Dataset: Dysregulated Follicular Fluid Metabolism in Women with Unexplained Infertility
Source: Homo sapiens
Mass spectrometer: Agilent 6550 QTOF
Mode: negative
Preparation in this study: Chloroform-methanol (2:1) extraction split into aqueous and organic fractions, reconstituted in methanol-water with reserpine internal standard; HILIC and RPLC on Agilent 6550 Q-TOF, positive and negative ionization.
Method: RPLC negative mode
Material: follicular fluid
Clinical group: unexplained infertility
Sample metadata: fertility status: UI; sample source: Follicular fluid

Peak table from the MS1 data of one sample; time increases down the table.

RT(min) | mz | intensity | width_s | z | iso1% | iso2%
4.23 | 321.9166 | 3.1e2 | 11 | - | - | -
4.27 | 230.9839 | 1.3e3 | 39 | - | - | -
4.27 | 232.9796 | 9.4e2 | 28 | - | - | -
4.27 | 315.0029 | 8.1e2 | 18 | - | - | -
4.27 | 338.9864 | 7.2e2 | 10 | - | - | -
4.27 | 212.9674 | 5.4e2 | 26 | - | - | -
4.27 | 102.9538 | 4.2e2 | 18 | - | - | -
4.27 | 120.9341 | 2.9e2 | 12 | - | - | -
4.30 | 428.0222 | 2.0e3 | 14 | - | - | -
4.30 | 633.2603 | 1.6e3 | 12 | - | - | -
4.30 | 134.8633 | 1.4e3 | 16 | - | - | -
4.30 | 280.9798 | 1.2e3 | 46 | - | - | -
4.30 | 491.9972 | 1.0e3 | 14 | - | - | -
4.30 | 483.9830 | 9.5e2 | 14 | - | - | -
4.30 | 218.9843 | 9.5e2 | 28 | - | - | -
4.30 | 412.0441 | 9.1e2 | 14 | - | - | -
4.30 | 332.9895 | 7.0e2 | 12 | - | - | -
4.30 | 364.9927 | 6.6e2 | 26 | - | - | -
4.30 | 253.0050 | 5.7e2 | 23 | - | - | -
4.30 | 398.9831 | 5.1e2 | 21 | - | - | -
4.30 | 437.0052 | 4.7e2 | 19 | - | - | -
4.30 | 258.7588 | 3.3e2 | 16 | - | - | -
4.30 | 236.8948 | 3.2e2 | 14 | - | - | -
4.30 | 238.8896 | 3.1e2 | 29 | - | - | -
4.34 | 432.0412 | 3.2e3 | 16 | 1 | 23 | 67
4.34 | 426.0245 | 2.8e3 | 12 | - | - | -
4.34 | 655.2429 | 1.7e3 | 9 | - | - | -
4.34 | 288.0947 | 1.6e3 | 12 | 1 | 25 | -
4.34 | 490.0013 | 1.1e3 | 14 | - | - | -
4.34 | 436.0527 | 1.0e3 | 12 | - | - | -
4.34 | 410.0466 | 9.3e2 | 16 | - | - | -
4.34 | 384.1130 | 8.0e2 | 18 | - | - | -
4.34 | 485.9800 | 7.7e2 | 16 | - | - | -
4.34 | 143.8638 | 7.1e2 | 24 | - | - | -
4.34 | 427.0108 | 6.9e2 | 31 | - | - | -
4.34 | 208.9792 | 5.9e2 | 25 | - | - | -
4.34 | 181.8330 | 5.6e2 | 44 | - | - | -
4.34 | 366.9850 | 5.2e2 | 14 | - | - | -
4.34 | 267.0471 | 4.8e2 | 9 | - | - | -
4.34 | 402.9886 | 4.8e2 | 16 | - | - | -
4.34 | 414.1027 | 4.8e2 | 14 | - | - | -
4.34 | 549.9555 | 4.6e2 | 9 | - | - | -
4.34 | 312.9030 | 4.5e2 | 18 | - | - | -
4.34 | 178.0838 | 3.6e2 | 30 | - | - | -
4.34 | 547.9583 | 3.4e2 | 9 | - | - | -
4.36 | 209.0898 | 3.7e3 | 19 | - | - | -
4.36 | 132.8644 | 1.2e3 | 27 | - | - | -
4.36 | 176.8319 | 1.2e3 | 58 | - | - | -
4.36 | 302.9865 | 9.5e2 | 13 | - | - | -
4.36 | 685.1890 | 6.4e2 | 19 | - | - | -
4.36 | 429.0195 | 6.3e2 | 31 | - | - | -
4.36 | 272.9919 | 5.8e2 | 14 | - | - | -
4.36 | 388.9877 | 5.7e2 | 19 | - | - | -
4.36 | 412.9885 | 5.4e2 | 31 | - | - | -
4.36 | 189.8651 | 5.2e2 | 29 | - | - | -
4.36 | 210.9271 | 4.4e2 | 21 | - | - | -
4.36 | 372.9269 | 4.1e2 | 17 | - | - | -
4.36 | 140.9502 | 3.8e2 | 18 | - | - | -
4.39 | 172.8359 | 3.3e3 | 85 | 1 | 18 | 101
4.39 | 183.0248 | 1.1e3 | 63 | - | - | -
4.39 | 236.0919 | 9.7e2 | 14 | - | - | -
4.39 | 172.9254 | 9.2e2 | 16 | - | - | -
4.39 | 306.9902 | 8.5e2 | 31 | - | - | -
4.39 | 567.2149 | 6.9e2 | 32 | - | - | -
4.39 | 246.9215 | 6.5e2 | 82 | - | - | -
4.39 | 431.0119 | 5.2e2 | 15 | - | - | -
4.39 | 187.0943 | 5.1e2 | 26 | - | - | -
4.39 | 406.9946 | 4.9e2 | 18 | - | - | -
4.39 | 224.8394 | 4.1e2 | 18 | - | - | -
4.39 | 539.2154 | 4.0e2 | 21 | - | - | -
4.39 | 296.9023 | 3.9e2 | 36 | - | - | -
4.39 | 460.9971 | 3.9e2 | 10 | - | - | -
4.39 | 337.0241 | 3.9e2 | 14 | - | - | -
4.42 | 203.7947 | 1.8e3 | 207 | - | - | -
4.42 | 248.9917 | 1.1e3 | 39 | - | - | -
4.42 | 304.9870 | 9.8e2 | 23 | - | - | -
4.42 | 295.1343 | 9.4e2 | 14 | - | - | -
4.42 | 282.9799 | 9.3e2 | 14 | - | - | -
4.42 | 370.9934 | 8.0e2 | 21 | - | - | -
4.42 | 159.8510 | 7.9e2 | 18 | - | - | -
4.42 | 270.9770 | 6.8e2 | 18 | - | - | -
4.42 | 210.9974 | 6.8e2 | 28 | - | - | -
4.42 | 182.9858 | 6.2e2 | 24 | - | - | -
4.42 | 380.9905 | 6.1e2 | 27 | - | - | -
4.42 | 357.1476 | 3.9e2 | 26 | - | - | -
4.42 | 161.8706 | 3.4e2 | 14 | - | - | -
4.46 | 198.8037 | 4.0e3 | 216 | - | - | -
4.46 | 242.9817 | 1.5e3 | 38 | - | - | -
4.46 | 157.8587 | 1.5e3 | 86 | - | - | -
4.46 | 185.1130 | 1.2e3 | 24 | - | - | -
4.46 | 260.9886 | 8.3e2 | 12 | - | - | -
4.46 | 168.9876 | 7.7e2 | 48 | - | - | -
4.46 | 342.9894 | 6.7e2 | 12 | - | - | -
4.46 | 137.0210 | 6.5e2 | 63 | - | - | -
4.46 | 273.0108 | 6.4e2 | 27 | - | - | -
4.46 | 378.9942 | 6.1e2 | 32 | - | - | -
4.46 | 256.9977 | 6.0e2 | 18 | - | - | -
4.46 | 136.8595 | 5.9e2 | 36 | - | - | -
4.46 | 171.0156 | 5.8e2 | 10 | - | - | -
4.46 | 158.9166 | 5.5e2 | 45 | - | - | -
4.46 | 228.8793 | 5.5e2 | 21 | - | - | -
4.46 | 339.1288 | 4.7e2 | 12 | - | - | -
4.46 | 216.0957 | 4.1e2 | 28 | - | - | -
4.50 | 222.8399 | 1.3e3 | 85 | - | - | -
4.50 | 258.8145 | 1.3e3 | 137 | - | - | -
4.50 | 340.9935 | 1.1e3 | 31 | - | - | -
4.50 | 207.0986 | 9.8e2 | 54 | - | - | -
4.50 | 280.9961 | 9.4e2 | 27 | - | - | -
4.50 | 368.9909 | 7.8e2 | 26 | - | - | -
4.50 | 143.8610 | 7.7e2 | 21 | - | - | -
4.50 | 348.0962 | 4.7e2 | 43 | - | - | -
4.50 | 438.9873 | 4.5e2 | 12 | - | - | -
4.50 | 253.1389 | 4.2e2 | 32 | - | - | -
4.50 | 793.2181 | 3.4e2 | 14 | - | - | -
4.53 | 225.8402 | 9.8e2 | 31 | - | - | -
4.53 | 537.2014 | 9.5e2 | 29 | - | - | -
4.53 | 388.9975 | 8.8e2 | 21 | - | - | -
4.53 | 154.9554 | 7.9e2 | 36 | - | - | -
4.53 | 125.0207 | 6.9e2 | 32 | - | - | -
4.53 | 110.9023 | 6.9e2 | 22 | - | - | -
4.53 | 261.8087 | 6.7e2 | 101 | - | - | -
4.53 | 396.9827 | 5.9e2 | 8 | - | - | -
4.53 | 387.0175 | 5.4e2 | 31 | - | - | -
4.55 | 116.9250 | 4.5e3 | 394 | - | - | -
4.55 | 356.1435 | 1.5e3 | 20 | - | - | -
4.55 | 324.9883 | 1.4e3 | 15 | - | - | -
4.55 | 310.1031 | 1.4e3 | 27 | - | - | -
4.55 | 141.8658 | 1.2e3 | 58 | - | - | -
4.55 | 172.9232 | 1.0e3 | 31 | - | - | -
4.55 | 262.9897 | 1.0e3 | 52 | - | - | -
4.55 | 181.8347 | 8.4e2 | 26 | - | - | -
4.55 | 229.8741 | 8.1e2 | 43 | - | - | -
4.55 | 422.9974 | 7.8e2 | 29 | - | - | -
4.55 | 433.0040 | 6.8e2 | 15 | - | - | -
4.55 | 269.8324 | 5.0e2 | 32 | - | - | -
4.55 | 463.0815 | 4.7e2 | 18 | - | - | -
4.55 | 393.0425 | 4.7e2 | 21 | - | - | -
4.55 | 539.2003 | 4.7e2 | 14 | - | - | -
4.55 | 271.8301 | 4.5e2 | 21 | - | - | -
4.55 | 130.9220 | 4.5e2 | 33 | - | - | -
4.55 | 159.8741 | 4.4e2 | 39 | - | - | -
4.55 | 171.0986 | 4.2e2 | 10 | - | - | -
4.55 | 256.7641 | 4.0e2 | 23 | - | - | -
4.55 | 120.9348 | 3.9e2 | 13 | - | - | -
4.58 | 343.2053 | 1.6e3 | 48 | 1 | 25 | -
4.58 | 300.9894 | 1.3e3 | 53 | - | - | -
4.58 | 246.9949 | 1.0e3 | 34 | - | - | -
4.58 | 186.9915 | 9.8e2 | 17 | - | - | -
4.58 | 236.9839 | 9.6e2 | 11 | - | - | -
4.58 | 262.8511 | 9.2e2 | 57 | - | - | -
4.58 | 356.9896 | 9.2e2 | 39 | - | - | -
4.58 | 252.9856 | 8.6e2 | 12 | - | - | -
4.58 | 159.8562 | 8.0e2 | 18 | - | - | -
4.58 | 124.8878 | 6.9e2 | 71 | - | - | -
4.58 | 222.9959 | 6.0e2 | 31 | - | - | -
4.58 | 581.2527 | 5.6e2 | 15 | - | - | -
4.58 | 103.9165 | 5.6e2 | 49 | - | - | -
4.58 | 264.7746 | 5.5e2 | 15 | - | - | -
4.58 | 210.9914 | 5.2e2 | 17 | - | - | -
4.58 | 260.7826 | 5.1e2 | 24 | - | - | -
4.58 | 221.0782 | 5.0e2 | 16 | - | - | -
4.58 | 569.2246 | 4.8e2 | 13 | - | - | -
4.62 | 259.8109 | 4.7e3 | 183 | - | - | -
4.62 | 193.0835 | 1.7e3 | 25 | - | - | -
4.62 | 217.8453 | 1.5e3 | 62 | - | - | -
4.62 | 253.8218 | 1.1e3 | 79 | - | - | -
4.62 | 178.9830 | 7.1e2 | 18 | - | - | -
4.62 | 450.9991 | 6.1e2 | 37 | - | - | -
4.62 | 410.9882 | 5.7e2 | 12 | - | - | -
4.62 | 202.8249 | 4.4e2 | 39 | - | - | -
4.62 | 475.0132 | 3.4e2 | 10 | - | - | -
4.63 | 340.1128 | 1.9e3 | 19 | - | - | -
4.63 | 318.9852 | 1.4e3 | 25 | - | - | -
4.63 | 251.0878 | 1.2e3 | 59 | - | - | -
4.63 | 302.9793 | 1.0e3 | 8 | - | - | -
4.63 | 334.9943 | 9.1e2 | 41 | - | - | -
4.63 | 360.0939 | 8.9e2 | 22 | 1 | 37 | -
4.63 | 244.9795 | 8.8e2 | 19 | - | - | -
4.63 | 212.9935 | 6.9e2 | 82 | - | - | -
4.63 | 234.9944 | 6.5e2 | 32 | - | - | -
4.63 | 191.1037 | 6.3e2 | 48 | - | - | -
4.63 | 144.9885 | 5.9e2 | 43 | - | - | -
4.67 | 286.9881 | 1.2e3 | 33 | - | - | -
4.67 | 220.9806 | 1.1e3 | 46 | - | - | -
4.67 | 370.9933 | 9.1e2 | 19 | - | - | -
4.67 | 207.0016 | 7.8e2 | 24 | - | - | -
4.67 | 176.0233 | 7.4e2 | 19 | - | - | -
4.67 | 406.9874 | 6.9e2 | 23 | - | - | -
4.67 | 182.9527 | 6.7e2 | 42 | - | - | -
4.67 | 424.9954 | 6.3e2 | 10 | - | - | -
4.67 | 192.9271 | 5.7e2 | 39 | - | - | -
4.67 | 172.9980 | 5.6e2 | 16 | - | - | -
4.67 | 443.0031 | 5.4e2 | 17 | - | - | -
4.67 | 328.1510 | 5.1e2 | 13 | - | - | -
4.71 | 298.9886 | 1.3e3 | 17 | - | - | -
4.71 | 218.9859 | 1.1e3 | 25 | - | - | -
4.71 | 374.9889 | 1.1e3 | 18 | - | - | -
4.71 | 321.0135 | 8.9e2 | 12 | - | - | -
4.71 | 460.9951 | 5.8e2 | 13 | - | - | -
4.71 | 596.1971 | 3.8e2 | 8 | - | - | -
4.71 | 210.9441 | 3.8e2 | 8 | - | - | -
4.72 | 407.1988 | 1.7e3 | 22 | - | - | -
4.72 | 384.1070 | 1.6e3 | 19 | - | - | -
4.72 | 306.9930 | 1.3e3 | 8 | - | - | -
4.72 | 274.9862 | 9.5e2 | 44 | - | - | -
4.72 | 350.9854 | 9.4e2 | 15 | - | - | -
4.72 | 218.9822 | 9.2e2 | 40 | - | - | -
4.72 | 267.8415 | 7.5e2 | 24 | - | - | -
4.72 | 728.2810 | 7.3e2 | 21 | 1 | 67 | -
4.72 | 152.9921 | 7.2e2 | 37 | - | - | -
4.72 | 835.1874 | 6.8e2 | 24 | 1 | 61 | 64
4.72 | 313.1225 | 6.0e2 | 63 | - | - | -
4.72 | 370.1228 | 5.7e2 | 22 | - | - | -
4.72 | 233.0000 | 5.7e2 | 12 | - | - | -
4.72 | 489.0149 | 5.6e2 | 11 | - | - | -
4.72 | 174.9958 | 5.6e2 | 35 | - | - | -
4.72 | 281.0570 | 5.3e2 | 25 | - | - | -
4.72 | 341.1489 | 3.9e2 | 10 | - | - | -
4.72 | 126.9984 | 3.5e2 | 10 | - | - | -
4.72 | 315.8282 | 3.4e2 | 10 | - | - | -
4.74 | 136.8879 | 1.9e3 | 206 | - | - | -
4.74 | 408.9869 | 8.8e2 | 27 | - | - | -
4.74 | 386.1031 | 8.5e2 | 13 | - | - | -
4.74 | 277.0054 | 7.1e2 | 20 | - | - | -
4.74 | 466.9896 | 5.6e2 | 10 | - | - | -
4.74 | 431.1295 | 5.3e2 | 24 | - | - | -
4.74 | 362.1062 | 4.3e2 | 7 | - | - | -
4.74 | 519.0036 | 3.5e2 | 13 | - | - | -
4.76 | 316.9941 | 9.8e2 | 11 | - | - | -
4.76 | 787.2555 | 9.4e2 | 23 | - | - | -
4.76 | 376.9856 | 9.2e2 | 14 | - | - | -
4.76 | 214.9933 | 9.2e2 | 11 | - | - | -
4.76 | 366.9950 | 9.2e2 | 22 | - | - | -
4.76 | 258.9906 | 8.5e2 | 15 | - | - | -
4.76 | 135.8919 | 8.4e2 | 130 | - | - | -
4.76 | 252.9851 | 8.1e2 | 16 | - | - | -
4.79 | 326.1336 | 3.4e3 | 22 | - | - | -
4.79 | 230.9823 | 1.4e3 | 35 | - | - | -
4.79 | 284.9908 | 1.0e3 | 57 | - | - | -
4.79 | 387.0043 | 9.3e2 | 6 | - | - | -
4.79 | 364.9893 | 8.6e2 | 19 | - | - | -
4.79 | 595.1932 | 8.5e2 | 19 | - | - | -
4.79 | 188.9927 | 7.2e2 | 10 | - | - | -
4.79 | 457.0004 | 6.0e2 | 26 | - | - | -
4.79 | 581.2296 | 5.7e2 | 15 | - | - | -
4.79 | 146.0213 | 4.0e2 | 15 | - | - | -
4.81 | 440.9896 | 7.7e2 | 27 | - | - | -
4.81 | 186.9920 | 7.3e2 | 9 | - | - | -
4.81 | 228.1562 | 7.1e2 | 19 | - | - | -
4.81 | 152.9760 | 5.9e2 | 14 | - | - | -
4.83 | 268.9972 | 1.3e3 | 23 | - | - | -
4.83 | 378.9933 | 1.2e3 | 13 | - | - | -
4.83 | 302.9846 | 1.1e3 | 13 | - | - | -
4.83 | 268.9796 | 1.1e3 | 23 | - | - | -
4.83 | 270.9766 | 9.9e2 | 15 | - | - | -
4.83 | 577.1482 | 9.9e2 | 32 | - | - | -
4.83 | 221.1139 | 9.8e2 | 157 | - | - | -
4.83 | 346.9921 | 9.7e2 | 17 | - | - | -
4.83 | 353.0425 | 6.8e2 | 23 | - | - | -
4.83 | 458.9984 | 5.7e2 | 8 | - | - | -
4.83 | 452.9939 | 5.7e2 | 35 | - | - | -
4.83 | 294.1687 | 5.2e2 | 53 | - | - | -
4.83 | 788.2578 | 4.5e2 | 14 | - | - | -
4.83 | 336.0354 | 3.8e2 | 7 | - | - | -
4.84 | 350.9895 | 1.2e3 | 10 | - | - | -
4.84 | 282.9758 | 1.2e3 | 35 | - | - | -
4.84 | 300.9850 | 1.1e3 | 11 | - | - | -
4.84 | 336.9862 | 1.1e3 | 18 | - | - | -
4.84 | 438.9920 | 9.0e2 | 11 | - | - | -
4.84 | 410.9931 | 8.8e2 | 11 | - | - | -
4.84 | 394.9860 | 7.1e2 | 8 | - | - | -
4.84 | 417.1504 | 6.8e2 | 16 | - | - | -
4.84 | 444.9984 | 6.5e2 | 18 | - | - | -
4.84 | 246.9234 | 5.5e2 | 6 | - | - | -
4.84 | 266.7960 | 5.3e2 | 21 | - | - | -
4.84 | 208.9298 | 5.2e2 | 48 | - | - | -
4.84 | 260.7790 | 4.9e2 | 8 | - | - | -
4.84 | 372.1101 | 4.6e2 | 14 | - | - | -
4.84 | 387.1094 | 4.5e2 | 8 | - | - | -
4.84 | 360.2322 | 4.5e2 | 18 | - | - | -
4.84 | 374.0834 | 3.9e2 | 10 | - | - | -
4.88 | 312.1543 | 1.8e3 | 24 | - | - | -
4.88 | 226.9925 | 9.5e2 | 7 | - | - | -
4.88 | 386.1064 | 8.2e2 | 16 | - | - | -
4.88 | 164.9902 | 7.9e2 | 21 | - | - | -
4.88 | 613.1252 | 6.1e2 | 24 | - | - | -
4.88 | 408.2033 | 5.7e2 | 13 | - | - | -
4.88 | 264.7776 | 5.0e2 | 13 | - | - | -
4.88 | 209.0791 | 4.3e2 | 12 | - | - | -
4.88 | 741.2522 | 4.0e2 | 12 | - | - | -
4.88 | 142.9129 | 4.0e2 | 27 | - | - | -
4.90 | 193.0898 | 2.0e3 | 13 | - | - | -
4.90 | 326.9852 | 1.2e3 | 73 | - | - | -
4.90 | 330.9873 | 9.6e2 | 16 | - | - | -
4.90 | 206.9842 | 7.5e2 | 36 | - | - | -
4.90 | 112.9024 | 5.9e2 | 111 | - | - | -
4.91 | 248.9879 | 1.5e3 | 28 | - | - | -
4.91 | 288.9913 | 1.0e3 | 11 | - | - | -
4.91 | 412.9958 | 9.4e2 | 21 | - | - | -
4.91 | 360.9856 | 8.6e2 | 5 | - | - | -
4.91 | 380.9955 | 8.1e2 | 10 | - | - | -
4.91 | 386.9956 | 8.1e2 | 8 | - | - | -
4.91 | 327.1367 | 7.7e2 | 22 | - | - | -
4.91 | 426.9975 | 7.1e2 | 15 | - | - | -
4.91 | 348.1310 | 6.3e2 | 8 | - | - | -
4.91 | 270.7922 | 5.2e2 | 34 | - | - | -
4.91 | 579.2017 | 4.9e2 | 24 | - | - | -
4.91 | 255.0760 | 4.6e2 | 12 | - | - | -
4.91 | 329.1631 | 4.4e2 | 12 | - | - | -
4.91 | 184.9983 | 4.2e2 | 21 | - | - | -
4.93 | 178.9893 | 1.1e3 | 14 | - | - | -
4.93 | 328.9949 | 1.0e3 | 60 | - | - | -
4.93 | 279.0001 | 9.8e2 | 12 | - | - | -
4.93 | 159.8519 | 7.4e2 | 19 | - | - | -
4.93 | 210.9469 | 6.3e2 | 15 | - | - | -
4.93 | 225.8366 | 5.9e2 | 6 | - | - | -
4.93 | 313.1205 | 4.6e2 | 7 | - | - | -
4.95 | 339.1605 | 2.4e3 | 7 | - | - | -
4.95 | 320.9905 | 1.2e3 | 12 | - | - | -
4.95 | 310.9806 | 9.3e2 | 9 | - | - | -
4.95 | 249.1077 | 7.8e2 | 58 | - | - | -
4.95 | 330.9169 | 7.8e2 | 33 | - | - | -
4.95 | 171.0162 | 6.8e2 | 22 | - | - | -
4.95 | 425.0023 | 6.5e2 | 16 | - | - | -
4.95 | 464.9988 | 6.3e2 | 10 | - | - | -
4.95 | 442.9906 | 6.2e2 | 8 | - | - | -
4.95 | 487.0075 | 5.9e2 | 28 | - | - | -
4.95 | 325.1601 | 4.9e2 | 10 | - | - | -
4.95 | 503.0023 | 3.7e2 | 20 | - | - | -
4.95 | 168.8667 | 3.4e2 | 9 | - | - | -
4.96 | 292.9827 | 1.6e3 | 24 | - | - | -
4.96 | 244.9802 | 1.2e3 | 43 | - | - | -
4.96 | 314.9821 | 1.1e3 | 17 | - | - | -
4.96 | 196.9827 | 7.7e2 | 36 | - | - | -
4.96 | 158.9179 | 5.8e2 | 11 | - | - | -
4.96 | 172.9249 | 5.7e2 | 5 | - | - | -
4.96 | 433.1445 | 5.0e2 | 22 | - | - | -
4.96 | 567.2395 | 5.0e2 | 24 | - | - | -
5.00 | 399.1753 | 1.2e3 | 20 | - | - | -
5.00 | 354.9922 | 1.2e3 | 6 | - | - | -
5.00 | 260.7821 | 6.1e2 | 7 | - | - | -
5.00 | 150.9763 | 3.6e2 | 34 | - | - | -
5.00 | 150.9444 | 3.6e2 | 10 | - | - | -
5.00 | 409.2178 | 2.8e2 | 9 | - | - | -
5.02 | 615.1748 | 1.7e3 | 21 | 1 | 33 | -
5.02 | 388.9911 | 9.9e2 | 36 | - | - | -
5.02 | 440.9952 | 8.5e2 | 10 | - | - | -
5.02 | 360.9977 | 8.3e2 | 9 | - | - | -
5.03 | 284.9925 | 1.1e3 | 17 | - | - | -
5.03 | 236.9876 | 1.1e3 | 10 | - | - | -
5.03 | 472.9964 | 8.7e2 | 29 | - | - | -
5.03 | 406.9998 | 7.3e2 | 8 | - | - | -
5.03 | 172.9986 | 6.2e2 | 21 | - | - | -
5.03 | 481.0057 | 6.0e2 | 8 | - | - | -
5.03 | 601.1115 | 4.2e2 | 13 | - | - | -
5.03 | 525.0036 | 4.2e2 | 26 | - | - | -
5.03 | 126.9002 | 3.8e2 | 21 | - | - | -
5.03 | 611.2691 | 3.1e2 | 9 | - | - | -
5.07 | 563.1325 | 1.3e3 | 41 | 1 | 46 | -
5.07 | 294.9882 | 1.1e3 | 31 | - | - | -
5.07 | 110.9047 | 7.8e2 | 71 | - | - | -
5.07 | 189.8627 | 5.3e2 | 8 | - | - | -
5.07 | 489.0023 | 5.1e2 | 11 | - | - | -
5.07 | 126.9991 | 5.0e2 | 30 | - | - | -
5.07 | 165.0144 | 3.8e2 | 11 | - | - | -
5.09 | 187.1296 | 1.5e3 | 19 | - | - | -
5.09 | 193.0869 | 1.4e3 | 7 | - | - | -
5.09 | 354.9982 | 1.1e3 | 19 | - | - | -
5.09 | 403.1452 | 1.1e3 | 38 | - | - | -
5.09 | 370.9882 | 9.6e2 | 15 | - | - | -
5.09 | 416.9949 | 9.0e2 | 31 | - | - | -
5.09 | 208.9810 | 7.6e2 | 39 | - | - | -
5.09 | 475.1700 | 5.9e2 | 18 | - | - | -
5.09 | 505.0025 | 5.5e2 | 8 | - | - | -
5.09 | 256.7639 | 5.5e2 | 15 | - | - | -
5.09 | 264.7739 | 5.5e2 | 21 | - | - | -
5.09 | 537.0094 | 3.8e2 | 14 | - | - | -
5.09 | 239.1251 | 3.6e2 | 16 | - | - | -
5.10 | 312.9886 | 1.3e3 | 49 | - | - | -
5.10 | 599.1082 | 1.2e3 | 29 | - | - | -
5.10 | 437.0007 | 9.5e2 | 25 | - | - | -
5.10 | 164.9936 | 7.7e2 | 22 | - | - | -
5.10 | 454.9979 | 7.6e2 | 21 | - | - | -
5.10 | 176.9929 | 7.6e2 | 66 | - | - | -
5.10 | 345.2213 | 5.8e2 | 34 | - | - | -
5.10 | 383.1930 | 5.3e2 | 12 | - | - | -
5.10 | 210.8384 | 4.2e2 | 13 | - | - | -
5.14 | 298.9854 | 1.8e3 | 10 | - | - | -
5.14 | 306.9927 | 1.5e3 | 25 | - | - | -
5.14 | 320.9967 | 1.5e3 | 12 | - | - | -
5.14 | 302.9835 | 1.2e3 | 10 | - | - | -
5.14 | 405.0037 | 1.1e3 | 24 | - | - | -
5.14 | 342.9871 | 9.8e2 | 29 | - | - | -
5.14 | 152.9767 | 6.8e2 | 14 | - | - | -
5.14 | 353.0386 | 6.7e2 | 25 | - | - | -
5.14 | 447.0861 | 4.4e2 | 14 | - | - | -
5.14 | 601.1050 | 4.4e2 | 27 | - | - | -
5.16 | 395.1564 | 5.2e3 | 20 | 1 | 26 | 46
5.16 | 268.9893 | 1.0e3 | 28 | - | - | -
5.16 | 446.9982 | 9.8e2 | 23 | - | - | -
